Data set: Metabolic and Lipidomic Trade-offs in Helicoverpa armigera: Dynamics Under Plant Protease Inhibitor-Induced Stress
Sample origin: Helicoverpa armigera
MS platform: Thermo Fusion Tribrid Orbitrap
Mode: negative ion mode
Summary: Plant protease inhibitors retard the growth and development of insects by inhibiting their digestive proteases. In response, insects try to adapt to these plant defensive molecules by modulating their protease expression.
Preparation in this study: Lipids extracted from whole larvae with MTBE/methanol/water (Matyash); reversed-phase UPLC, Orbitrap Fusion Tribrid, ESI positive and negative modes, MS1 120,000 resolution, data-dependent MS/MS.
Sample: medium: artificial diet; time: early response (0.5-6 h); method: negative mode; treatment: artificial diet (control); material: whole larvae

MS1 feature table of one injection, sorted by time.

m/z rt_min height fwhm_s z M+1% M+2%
707.393 3.82 2.6e4 16 1 41 42
886.219 3.82 2.0e4 46 1 36 -
671.417 3.82 1.9e4 14 1 38 -
954.206 3.82 1.3e4 39 - - -
426.171 3.82 1.2e4 16 - - -
1016.176 3.82 8.5e3 25 - - -
599.320 3.85 5.8e4 23 1 33 -
442.166 3.88 2.8e4 18 - - -
337.199 3.88 2.5e4 21 - - -
257.212 3.88 2.1e4 21 1 17 -
397.168 3.88 2.0e4 18 - - -
622.333 3.88 1.6e4 18 - - -
381.301 3.88 1.0e4 14 - - -
808.203 3.88 1.0e4 32 - - -
385.270 3.88 9.7e3 16 - - -
329.047 3.91 2.1e4 14 - - -
401.086 3.91 1.8e4 14 - - -
479.247 3.91 1.1e4 16 - - -
690.321 3.91 1.1e4 19 - - -
363.215 3.91 9.7e3 26 - - -
268.779 3.94 1.3e4 147 - - -
350.270 3.96 2.6e4 16 1 31 -
524.299 3.99 2.1e4 23 1 33 -
525.335 3.99 1.0e4 19 - - -
437.327 4.02 1.3e4 34 - - -
397.307 4.05 2.2e4 19 1 25 -
631.331 4.05 2.0e4 14 1 25 -
580.338 4.05 8.4e3 14 - - -
581.369 4.08 5.2e4 14 1 32 11
553.315 4.08 1.6e4 16 1 32 27
707.437 4.08 1.5e4 15 1 47 -
1013.563 4.08 9.4e3 11 1 75 -
571.340 4.08 9.4e3 9 - - -
495.288 4.08 8.5e3 22 - - -
546.270 4.14 1.4e4 14 1 39 -
356.280 4.14 1.0e4 17 - - -
653.427 4.20 1.6e4 38 1 40 -
580.362 4.23 1.3e4 15 - - -
417.285 4.23 1.0e4 41 - - -
466.294 4.25 3.2e4 18 1 25 -
418.296 4.25 8.6e3 20 - - -
492.309 4.28 1.5e4 13 - - -
592.836 4.28 8.5e3 114 - - -
436.192 4.31 3.6e4 19 - - -
312.254 4.31 1.7e4 13 - - -
326.903 4.31 1.6e4 114 - - -
660.824 4.31 9.2e3 64 - - -
498.192 4.33 4.5e4 17 1 26 -
462.299 4.33 3.4e4 26 1 27 -
452.187 4.33 2.8e4 19 - - -
462.879 4.33 2.7e4 173 - - -
473.282 4.33 2.6e4 16 1 32 -
453.195 4.33 2.5e4 17 - - -
576.864 4.33 2.5e4 112 - - -
488.163 4.33 2.0e4 14 - - -
541.204 4.33 1.7e4 13 - - -
566.179 4.33 1.5e4 17 - - -
283.228 4.33 1.2e4 19 - - -
595.319 4.33 1.1e4 18 - - -
596.334 4.33 9.5e3 8 - - -
452.871 4.33 9.4e3 80 - - -
598.854 4.36 2.9e4 125 - - -
712.838 4.36 1.5e4 109 - - -
543.201 4.36 1.1e4 11 - - -
723.469 4.39 1.5e4 37 1 47 -
304.914 4.39 1.2e4 121 - - -
372.901 4.39 1.1e4 98 - - -
464.314 4.42 1.6e4 21 - - -
471.348 4.45 2.8e4 12 1 33 -
644.851 4.45 2.6e4 109 - - -
440.889 4.45 2.0e4 119 - - -
383.316 4.45 1.0e4 22 - - -
301.217 4.47 1.8e4 12 - - -
226.966 4.47 1.0e4 55 - - -
802.816 4.49 1.1e4 54 - - -
844.801 4.49 9.3e3 32 - - -
876.559 4.49 9.0e3 22 - - -
410.273 4.52 2.3e4 15 1 29 -
530.866 4.54 3.1e4 173 - - -
622.335 4.54 1.6e4 15 - - -
506.861 4.54 1.3e4 100 - - -
666.841 4.56 2.4e4 109 - - -
489.307 4.56 1.5e4 15 - - -
382.296 4.56 1.0e4 16 - - -
763.419 4.56 1.0e4 10 - - -
341.269 4.56 9.7e3 20 - - -
452.850 4.56 9.3e3 82 - - -
362.714 4.59 2.3e4 109 - - -
360.714 4.59 2.2e4 135 - - -
773.448 4.59 2.0e4 13 1 59 -
380.872 4.59 1.1e4 20 - - -
390.301 4.59 1.1e4 11 - - -
384.862 4.59 1.0e4 109 - - -
727.442 4.61 1.1e4 11 - - -
444.312 4.66 1.1e4 13 - - -
533.326 4.66 1.0e4 13 - - -
377.142 4.68 8.2e4 14 1 7 -
277.217 4.68 7.3e4 18 1 15 -
422.140 4.68 6.5e4 16 1 18 -
447.307 4.68 2.6e4 11 1 26 -
